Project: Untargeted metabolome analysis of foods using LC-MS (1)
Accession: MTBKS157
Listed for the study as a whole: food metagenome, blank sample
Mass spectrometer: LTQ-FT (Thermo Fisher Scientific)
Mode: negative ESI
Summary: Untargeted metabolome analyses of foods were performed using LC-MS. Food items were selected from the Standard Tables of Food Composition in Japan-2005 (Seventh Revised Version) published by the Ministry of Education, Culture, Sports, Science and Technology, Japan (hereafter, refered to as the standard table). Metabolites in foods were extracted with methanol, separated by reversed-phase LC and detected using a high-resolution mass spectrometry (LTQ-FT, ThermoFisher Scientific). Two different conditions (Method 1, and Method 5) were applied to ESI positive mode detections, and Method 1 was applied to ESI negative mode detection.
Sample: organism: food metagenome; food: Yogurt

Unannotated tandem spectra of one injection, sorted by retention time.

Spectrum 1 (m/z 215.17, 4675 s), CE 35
'140.8320': 8
'142.9737': 20
'158.8671': 15
'160.8970': 9
'169.0948': 57
'170.8942': 37
'179.1233': 40
'197.0890': 100
'198.9539': 12
'200.9012': 19

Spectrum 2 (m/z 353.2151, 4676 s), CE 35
'213.1547': 2
'259.1384': 17
'267.1750': 8
'269.2576': 3
'309.2107': 12
'312.9638': 2
'315.0507': 5
'316.9742': 3
'335.2752': 100
'337.2872': 15

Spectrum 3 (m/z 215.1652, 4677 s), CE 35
'121.1325': 17
'146.9363': 6
'153.0487': 10
'155.0881': 11
'169.0397': 28
'171.0131': 33
'179.1120': 26
'185.1911': 18
'197.1198': 100
'199.0733': 26

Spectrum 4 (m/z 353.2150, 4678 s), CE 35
'183.1409': 3
'217.1274': 2
'257.1773': 4
'259.2280': 11
'291.0917': 2
'315.7528': 4
'317.2579': 3
'335.2885': 100
'336.2102': 5
'337.2863': 16

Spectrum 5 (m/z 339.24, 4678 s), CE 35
'170.0764': 4
'183.0177': 29
'244.9896': 3
'259.2098': 3
'277.2756': 9
'293.2635': 8
'295.0566': 6
'310.7767': 5
'321.2727': 100
'323.3641': 27

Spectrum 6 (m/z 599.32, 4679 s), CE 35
'283.2775': 34
'419.3885': 100
'448.4980': 11
'503.2927': 13
'552.9480': 10
'555.5443': 12
'561.1362': 11
'563.1479': 13
'576.8925': 14
'581.4085': 90

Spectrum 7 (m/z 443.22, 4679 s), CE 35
'287.1301': 19
'387.4790': 17
'397.3018': 100
'406.3324': 27
'407.3159': 79
'408.1817': 29
'415.2415': 15
'424.8485': 80
'425.4560': 17
'427.1650': 17

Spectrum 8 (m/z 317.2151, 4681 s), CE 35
'299.3020': 100

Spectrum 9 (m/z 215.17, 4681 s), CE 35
'74.9252': 9
'88.9939': 27
'92.9626': 29
'143.0176': 15
'153.1343': 18
'169.1220': 60
'171.0615': 72
'179.0345': 35
'197.1070': 100
'199.0382': 18

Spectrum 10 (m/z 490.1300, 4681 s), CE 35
'232.1351': 3
'268.9333': 3
'391.1764': 2
'401.3211': 2
'443.7199': 2
'453.1289': 4
'454.1872': 100
'455.1532': 2
'471.6535': 2

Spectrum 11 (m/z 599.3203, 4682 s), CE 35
'241.2402': 39
'419.3594': 73
'431.0590': 16
'437.4728': 20
'514.9561': 10
'553.1097': 55
'554.9095': 18
'561.1187': 13
'562.9962': 11
'581.6278': 100

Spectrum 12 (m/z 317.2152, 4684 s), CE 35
'299.3338': 100
'301.3670': 2

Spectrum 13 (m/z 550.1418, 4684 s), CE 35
'219.8683': 95
'454.2787': 100
'481.9669': 9
'504.3183': 21
'512.2750': 11
'513.4283': 22
'514.2178': 96
'531.8831': 10
'532.5297': 8
'540.8215': 15

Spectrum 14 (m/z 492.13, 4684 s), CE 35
'312.9312': 3
'393.3651': 3
'446.2723': 6
'454.1828': 45
'455.3996': 15
'456.2378': 100
'457.3263': 3
'473.3448': 3
'474.0181': 3

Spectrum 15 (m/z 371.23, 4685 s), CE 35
'223.2627': 2
'229.1190': 2
'271.1833': 3
'327.1245': 6
'335.1245': 6
'353.3466': 100
'354.1929': 3
'355.2529': 4

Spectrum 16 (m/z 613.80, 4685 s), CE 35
'302.8978': 18
'473.1565': 26
'492.9568': 16
'553.1954': 18
'567.4175': 45
'568.1563': 36
'569.1271': 43
'578.2803': 70
'595.2504': 92
'596.2579': 100

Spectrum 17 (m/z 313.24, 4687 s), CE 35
'183.1433': 34
'213.1559': 5
'233.1338': 39
'251.2650': 10
'253.2264': 5
'255.2681': 6
'269.1329': 9
'277.2760': 17
'293.3172': 5
'295.2982': 100

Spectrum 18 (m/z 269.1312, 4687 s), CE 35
'96.9036': 5
'129.1379': 10
'153.0246': 5
'167.0421': 5
'197.1481': 9
'207.0825': 15
'223.0401': 6
'225.2262': 30
'239.0425': 5
'251.0513': 100

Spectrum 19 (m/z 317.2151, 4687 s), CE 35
'299.2549': 100
'301.2283': 4

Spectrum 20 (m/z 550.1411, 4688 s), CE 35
'219.8590': 55
'221.9916': 5
'355.0003': 3
'454.3221': 100
'465.8019': 5
'469.1014': 8
'514.3223': 34
'520.0995': 5
'526.8516': 8
'531.3789': 9

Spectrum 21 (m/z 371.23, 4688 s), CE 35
'183.1670': 3
'222.9078': 3
'271.2574': 5
'287.2321': 5
'324.7430': 5
'327.2756': 10
'334.9166': 3
'339.0309': 3
'353.2820': 100
'355.1263': 4

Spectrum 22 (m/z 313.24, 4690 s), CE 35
'183.1725': 32
'195.2098': 6
'233.0283': 66
'234.0951': 7
'255.2566': 17
'269.2722': 16
'277.2927': 17
'293.2260': 6
'295.2400': 100
'297.2454': 5

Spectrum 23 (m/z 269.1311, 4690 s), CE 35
'92.8618': 6
'114.8676': 4
'178.9837': 6
'184.8739': 4
'197.1542': 6
'199.0352': 4
'211.1601': 5
'225.1877': 31
'239.8192': 4
'251.2022': 100

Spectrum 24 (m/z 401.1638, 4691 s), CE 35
'321.2723': 100
'355.4157': 4
'383.4564': 4

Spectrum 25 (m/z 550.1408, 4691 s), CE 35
'201.8463': 6
'219.8223': 61
'454.2561': 100
'477.0889': 6
'488.3237': 11
'496.0501': 9
'502.0816': 9
'504.4662': 11
'514.2743': 59
'531.9339': 26

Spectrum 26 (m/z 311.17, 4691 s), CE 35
'182.9649': 92
'183.9704': 10
'196.9337': 8
'239.1371': 11
'243.0900': 10
'249.2148': 26
'251.2931': 8
'267.3009': 26
'293.2244': 100
'293.8491': 8

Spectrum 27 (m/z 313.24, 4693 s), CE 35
'183.1246': 26
'195.1559': 5
'213.2557': 3
'233.1413': 82
'234.1606': 9
'251.2662': 5
'255.2440': 10
'267.1519': 3
'277.2181': 13
'295.2211': 100

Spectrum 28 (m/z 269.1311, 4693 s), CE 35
'111.0913': 2
'129.0618': 3
'141.8405': 2
'171.1214': 2
'199.0403': 4
'207.1953': 29
'209.0361': 15
'225.1880': 42
'251.2164': 100
'253.0151': 7

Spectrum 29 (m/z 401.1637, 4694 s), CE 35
'321.3253': 100

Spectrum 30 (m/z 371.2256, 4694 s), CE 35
'229.1601': 3
'283.2726': 3
'311.2908': 2
'325.0927': 4
'326.7086': 3
'335.1901': 9
'353.3105': 100

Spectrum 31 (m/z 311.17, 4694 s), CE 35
'183.0571': 100
'183.9887': 25
'197.0060': 19
'198.1079': 14
'225.0934': 10
'247.0732': 7
'249.0142': 19
'253.1552': 7
'267.1215': 28
'293.1772': 81

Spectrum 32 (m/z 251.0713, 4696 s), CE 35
'148.9876': 19
'179.1204': 15
'189.1296': 15
'207.0383': 100
'208.0471': 17
'209.2556': 51
'214.8594': 59
'222.1448': 12
'223.2327': 48
'233.0202': 78

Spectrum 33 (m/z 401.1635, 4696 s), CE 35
'321.2534': 100
'355.2957': 3
'382.9378': 3

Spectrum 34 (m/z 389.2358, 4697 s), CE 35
'233.0885': 16
'247.0564': 34
'261.2343': 54
'275.2191': 53
'289.2280': 32
'301.2476': 11
'303.2651': 13
'315.3224': 22
'329.3101': 12
'371.3010': 100

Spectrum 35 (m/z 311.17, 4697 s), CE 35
'170.0988': 10
'182.9493': 100
'184.0646': 21
'197.0345': 16
'239.1666': 11
'249.1514': 11
'252.9627': 11
'267.2816': 19
'283.1778': 7
'293.3016': 99

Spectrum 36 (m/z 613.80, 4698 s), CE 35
'325.1623': 60
'452.6935': 46
'489.4091': 46
'513.4148': 31
'517.4403': 31
'525.9109': 27
'528.2543': 42
'570.0606': 44
'576.5364': 32
'595.9619': 100

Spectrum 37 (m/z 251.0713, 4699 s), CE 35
'113.0083': 20
'183.0783': 17
'194.0433': 27
'207.0244': 67
'208.1420': 37
'209.2267': 100
'214.8096': 58
'223.2515': 94
'233.0692': 32
'235.0954': 33

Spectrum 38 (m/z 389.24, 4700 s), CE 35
'219.0999': 17
'233.1368': 19
'247.1393': 48
'261.1837': 14
'275.1806': 41
'289.2693': 32
'315.3518': 18
'339.4193': 12
'345.1068': 15
'371.3170': 100

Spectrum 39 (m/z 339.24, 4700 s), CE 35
'183.0392': 36
'183.9476': 12
'239.1055': 4
'265.2013': 3
'267.9894': 3
'271.1110': 4
'295.1622': 16
'303.2755': 3
'321.2560': 100
'323.3324': 26

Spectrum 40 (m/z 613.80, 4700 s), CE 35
'223.0718': 30
'227.2713': 25
'494.1806': 35
'522.8126': 26
'542.1983': 27
'567.2728': 100
'568.0116': 26
'577.3859': 89
'578.3013': 27
'595.6254': 70

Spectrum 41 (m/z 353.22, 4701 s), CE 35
'257.2981': 4
'291.2311': 6
'297.2130': 3
'309.1520': 11
'315.1227': 4
'317.1460': 4
'334.7094': 7
'335.3771': 100
'336.1752': 4
'337.2178': 35

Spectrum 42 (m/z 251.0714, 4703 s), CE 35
'97.0310': 29
'169.0333': 28
'183.1099': 28
'205.1579': 45
'207.0408': 44
'208.0079': 58
'209.1036': 100
'214.8404': 98
'223.1583': 82
'233.1410': 67

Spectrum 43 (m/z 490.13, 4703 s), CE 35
'355.2669': 2
'443.2057': 5
'444.1022': 3
'452.4280': 7
'453.6906': 11
'454.2989': 100

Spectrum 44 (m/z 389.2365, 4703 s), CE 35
'205.0086': 12
'219.2160': 11
'247.2378': 57
'261.2742': 28
'275.1375': 78
'289.2075': 44
'303.2333': 12
'315.3530': 13
'343.3145': 13
'371.2445': 100

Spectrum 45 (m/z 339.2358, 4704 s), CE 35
'169.9804': 5
'183.0068': 42
'184.0138': 4
'199.1773': 5
'268.1963': 4
'295.1663': 6
'303.1046': 3
'321.2127': 100
'322.6682': 3
'323.3841': 15

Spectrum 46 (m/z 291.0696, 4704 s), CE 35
'211.0995': 100
'227.0497': 16
'229.1743': 2
'247.2056': 4
'261.1113': 2
'273.3040': 3

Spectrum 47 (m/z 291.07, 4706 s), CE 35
'211.1937': 100
'212.1422': 3
'227.1987': 11
'245.0850': 2
'247.1234': 2
'272.2239': 3
'273.0776': 7

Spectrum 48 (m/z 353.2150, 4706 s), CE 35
'182.9828': 4
'242.9796': 4
'259.2634': 35
'266.9093': 3
'289.3101': 5
'309.2538': 10
'317.2310': 7
'335.2274': 100
'335.9598': 3
'337.3134': 25

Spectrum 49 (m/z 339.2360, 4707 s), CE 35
'183.0031': 28
'183.8272': 4
'198.1000': 3
'211.1903': 4
'253.1814': 4
'275.1986': 3
'295.1827': 10
'303.2994': 5
'321.2560': 100
'323.3047': 17

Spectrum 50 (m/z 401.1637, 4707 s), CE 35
'321.2971': 15
'322.2686': 100
'356.1952': 3
'384.2111': 3

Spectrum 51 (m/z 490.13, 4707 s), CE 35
'356.7878': 3
'432.2009': 3
'444.0307': 3
'446.0230': 2
'454.2492': 100
'455.4865': 8
'471.9589': 12
'472.8436': 5

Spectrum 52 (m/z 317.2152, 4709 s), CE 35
'299.3116': 100
'301.2028': 2

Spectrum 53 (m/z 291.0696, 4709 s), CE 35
'211.0812': 100
'227.1985': 9
'247.0692': 4
'263.1819': 3
'273.2364': 7

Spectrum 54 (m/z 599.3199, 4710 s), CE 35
'240.9433': 33
'419.4148': 50
'479.4733': 11
'495.6544': 9
'502.8030': 9
'539.4697': 9
'544.6489': 9
'545.2883': 12
'553.2449': 17
'581.3785': 100

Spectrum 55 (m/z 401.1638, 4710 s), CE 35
'321.2611': 15
'322.3355': 100
'356.0744': 2

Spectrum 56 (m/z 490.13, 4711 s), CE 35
'312.8765': 3
'405.4887': 2
'430.1752': 2
'432.1004': 3
'443.4230': 6
'444.1603': 3
'452.3871': 7
'454.2733': 100
'471.7401': 5
'472.3817': 3

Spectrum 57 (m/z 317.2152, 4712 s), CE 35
'299.2466': 100
'301.3556': 2

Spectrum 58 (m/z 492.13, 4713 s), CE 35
'391.0739': 3
'430.3454': 3
'445.4039': 5
'446.1458': 3
'449.1767': 5
'454.2594': 39
'456.1889': 100
'457.4024': 3
'473.9739': 5

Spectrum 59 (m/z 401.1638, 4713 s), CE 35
'322.2818': 100
'384.1519': 5

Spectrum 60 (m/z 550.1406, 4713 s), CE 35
'201.7925': 10
'219.7616': 97
'430.2574': 8
'454.3542': 100
'489.4704': 9
'504.2638': 8
'505.3416': 7
'513.9637': 79
'522.6926': 7
'532.0135': 25

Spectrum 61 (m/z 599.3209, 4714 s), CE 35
'241.0467': 35
'283.3054': 70
'419.3657': 48
'437.3753': 18
'479.3577': 24
'549.9535': 11
'553.3670': 24
'554.0067': 10
'580.9750': 10
'581.6087': 100

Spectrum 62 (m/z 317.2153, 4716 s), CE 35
'299.2158': 100
'301.2181': 3

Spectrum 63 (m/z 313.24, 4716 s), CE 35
'199.2053': 5
'200.9189': 23
'233.1834': 77
'234.0823': 13
'255.3174': 5
'271.2310': 7
'277.2545': 13
'293.3584': 8
'295.2678': 100
'297.1705': 12

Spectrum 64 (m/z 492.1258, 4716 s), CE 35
'403.4207': 3
'416.1201': 3
'445.5227': 3
'446.2654': 3
'454.3022': 19
'456.1757': 100
'457.1583': 8
'462.5443': 7
'473.7976': 9
'474.4146': 4

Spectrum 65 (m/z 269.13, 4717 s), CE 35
'98.9259': 9
'116.8544': 5
'129.0154': 5
'170.9454': 4
'181.1972': 3
'195.2431': 9
'197.1817': 4
'207.0607': 37
'225.1275': 46
'251.1383': 100

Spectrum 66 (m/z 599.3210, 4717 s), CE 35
'241.0596': 28
'283.2982': 27
'419.1824': 34
'437.3791': 13
'479.3646': 24
'515.3512': 19
'553.0984': 25
'563.1531': 11
'580.7274': 16
'581.5123': 100

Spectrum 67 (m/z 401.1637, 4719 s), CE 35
'321.2400': 100

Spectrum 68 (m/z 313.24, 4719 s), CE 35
'171.0897': 15
'185.0325': 9
'201.1219': 74
'233.0781': 51
'251.2831': 16
'253.2570': 8
'267.1301': 11
'269.2348': 20
'277.3083': 27
'295.2670': 100

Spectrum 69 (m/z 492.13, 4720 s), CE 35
'445.4017': 3
'446.3419': 3
'454.2874': 30
'456.1960': 100
'457.0609': 5

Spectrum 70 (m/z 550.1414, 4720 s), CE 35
'201.9553': 15
'219.8707': 72
'243.9947': 5
'442.3699': 5
'449.1700': 6
'453.0994': 5
'454.2621': 100
'460.2513': 5
'513.3857': 7
'514.1951': 26

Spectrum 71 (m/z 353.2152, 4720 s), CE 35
'259.2812': 22
'269.0005': 3
'291.3574': 3
'293.2278': 4
'297.3268': 3
'308.9678': 9
'309.9314': 4
'317.3626': 13
'335.3649': 100
'337.1925': 30

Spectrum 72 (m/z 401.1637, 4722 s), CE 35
'321.2654': 100

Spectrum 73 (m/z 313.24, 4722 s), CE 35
'171.1070': 15
'199.0629': 6
'201.1892': 88
'233.0861': 27
'251.2340': 15
'253.2634': 5
'269.3146': 17
'277.2185': 30
'293.3027': 5
'295.2102': 100

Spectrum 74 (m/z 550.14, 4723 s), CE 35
'166.8942': 12
'219.8663': 76
'316.2752': 11
'324.1818': 8
'454.1457': 100
'478.1113': 10
'503.8620': 8
'514.0184': 54
'531.5010': 10
'532.4673': 15

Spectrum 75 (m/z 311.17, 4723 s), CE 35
'169.9928': 4
'182.9967': 100
'184.0225': 12
'198.1077': 7
'226.1370': 7
'239.2169': 10
'247.2470': 9
'249.1615': 7
'267.2897': 17
'293.2405': 86

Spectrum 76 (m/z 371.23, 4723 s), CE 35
'271.2349': 3
'277.2475': 4
'301.1831': 3
'309.3062': 3
'311.2829': 4
'313.0005': 3
'327.2579': 3
'335.2230': 7
'339.2928': 4
'353.3638': 100

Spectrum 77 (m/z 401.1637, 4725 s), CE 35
'321.2473': 100

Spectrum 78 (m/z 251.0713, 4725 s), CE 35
'160.8181': 25
'178.9240': 17
'195.2066': 34
'207.1998': 84
'208.0932': 14
'209.1440': 40
'214.8226': 100
'223.1363': 22
'231.2157': 13
'233.2690': 32

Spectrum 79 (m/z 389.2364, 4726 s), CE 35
'233.0971': 57
'247.1093': 13
'289.2833': 89
'303.2240': 25
'329.2089': 12
'343.3021': 23
'344.9587': 10
'353.7932': 13
'371.3298': 100
'372.1559': 10

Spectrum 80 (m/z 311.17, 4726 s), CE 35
'169.9346': 9
'183.0316': 95
'184.0246': 9
'197.0548': 13
'198.0064': 7
'225.0355': 11
'239.2948': 7
'267.2530': 20
'283.2511': 9
'293.2848': 100

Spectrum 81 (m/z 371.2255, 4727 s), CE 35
'271.0355': 3
'325.1780': 4
'327.2285': 3
'335.1203': 6
'343.1041': 2
'352.2851': 5
'353.3362': 100

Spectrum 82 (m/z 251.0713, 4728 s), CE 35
'136.0186': 15
'206.9264': 58
'208.1402': 39
'209.2263': 44
'213.0130': 15
'215.0032': 66
'222.0384': 45
'223.1392': 100
'233.1403': 86
'235.1378': 32

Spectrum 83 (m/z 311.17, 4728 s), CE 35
'183.0249': 100
'184.0694': 15
'197.1453': 8
'198.1024': 8
'225.1244': 9
'247.2896': 12
'251.2341': 10
'267.1971': 24
'292.6970': 16
'293.3495': 67

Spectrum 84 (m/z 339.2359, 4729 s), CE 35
'182.9817': 29
'183.9616': 5
'196.9141': 5
'211.1404': 3
'295.2286': 10
'296.9967': 3
'303.0826': 6
'321.2514': 100
'322.1112': 3
'323.3333': 16

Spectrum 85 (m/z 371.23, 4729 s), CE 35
'271.0465': 7
'277.3215': 3
'297.2708': 3
'311.1400': 5
'325.1243': 7
'327.3232': 6
'335.1031': 22
'353.2430': 100
'353.8932': 2
'355.4176': 4

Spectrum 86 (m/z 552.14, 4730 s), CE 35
'204.0038': 19
'219.8301': 27
'221.8730': 61
'454.1616': 28
'455.2340': 34
'456.1719': 100
'507.5217': 15
'514.1893': 49
'516.3360': 25
'534.2697': 29

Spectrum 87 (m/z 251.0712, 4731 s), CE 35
'174.9988': 35
'181.0688': 27
'206.9833': 69
'208.1605': 38
'209.0554': 33
'210.1167': 19
'214.8608': 53
'222.1329': 45
'223.0318': 68
'233.0569': 100

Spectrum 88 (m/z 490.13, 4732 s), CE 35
'394.2514': 2
'443.0569': 4
'444.0342': 5
'452.2046': 4
'454.2458': 100
'455.2494': 4
'467.7046': 2
'471.6550': 2
'472.5047': 3

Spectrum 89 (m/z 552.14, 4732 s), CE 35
'219.9868': 26
'221.9750': 71
'455.2087': 14
'456.2242': 100
'506.0488': 27
'507.3823': 17
'514.2390': 15
'515.4813': 27
'516.2700': 28
'533.5649': 36

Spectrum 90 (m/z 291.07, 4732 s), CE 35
'211.1470': 100
'219.2658': 8
'227.2535': 9
'247.1106': 5
'272.3116': 5
'273.1533': 5

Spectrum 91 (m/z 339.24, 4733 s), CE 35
'182.9701': 34
'185.0654': 3
'196.8906': 4
'294.9246': 23
'295.9781': 7
'303.2184': 3
'311.2253': 3
'321.2273': 100
'322.0208': 3
'323.3484': 20

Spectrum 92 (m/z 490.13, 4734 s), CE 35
'443.1146': 3
'444.2465': 4
'446.2612': 2
'454.2206': 100
'455.1624': 3
'472.8825': 2

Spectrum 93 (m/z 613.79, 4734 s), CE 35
'548.1568': 67
'552.1217': 74
'567.8796': 48
'569.2692': 80
'570.0594': 100
'577.4760': 76
'591.2316': 54
'593.2208': 46
'595.4030': 90
'596.2557': 92

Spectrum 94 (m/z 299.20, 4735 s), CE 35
'239.2601': 5
'253.2881': 8
'255.2267': 100
'256.3237': 6
'261.9848': 5
'281.2596': 60
'282.2559': 4
'283.1768': 31

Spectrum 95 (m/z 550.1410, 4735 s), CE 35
'203.7951': 13
'219.7744': 17
'221.8312': 73
'455.2265': 11
'456.2899': 100
'506.1185': 9
'514.1760': 20
'514.8318': 9
'516.0202': 36
'533.7465': 17

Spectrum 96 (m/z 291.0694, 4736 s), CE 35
'204.8895': 3
'211.0860': 100
'227.1547': 9
'245.0341': 2
'246.9975': 4
'271.8494': 3
'273.3391': 4

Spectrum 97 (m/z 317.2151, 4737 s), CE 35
'299.2873': 100
'301.2337': 2

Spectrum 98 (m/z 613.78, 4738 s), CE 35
'467.2344': 32
'468.0789': 48
'548.5222': 29
'569.1390': 52
'577.4482': 30
'578.1909': 36
'590.6204': 37
'595.2783': 100
'596.0027': 28
'605.3085': 38

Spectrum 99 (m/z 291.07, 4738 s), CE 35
'142.0775': 2
'151.0888': 2
'207.1513': 7
'211.0566': 100
'227.1159': 12
'244.8816': 4
'255.0489': 3
'261.2472': 3
'273.3441': 4

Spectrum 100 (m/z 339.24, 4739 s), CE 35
'182.9922': 37
'183.9344': 5
'197.2420': 4
'291.1925': 5
'293.2444': 9
'295.0498': 24
'321.2655': 100
'323.3734': 14
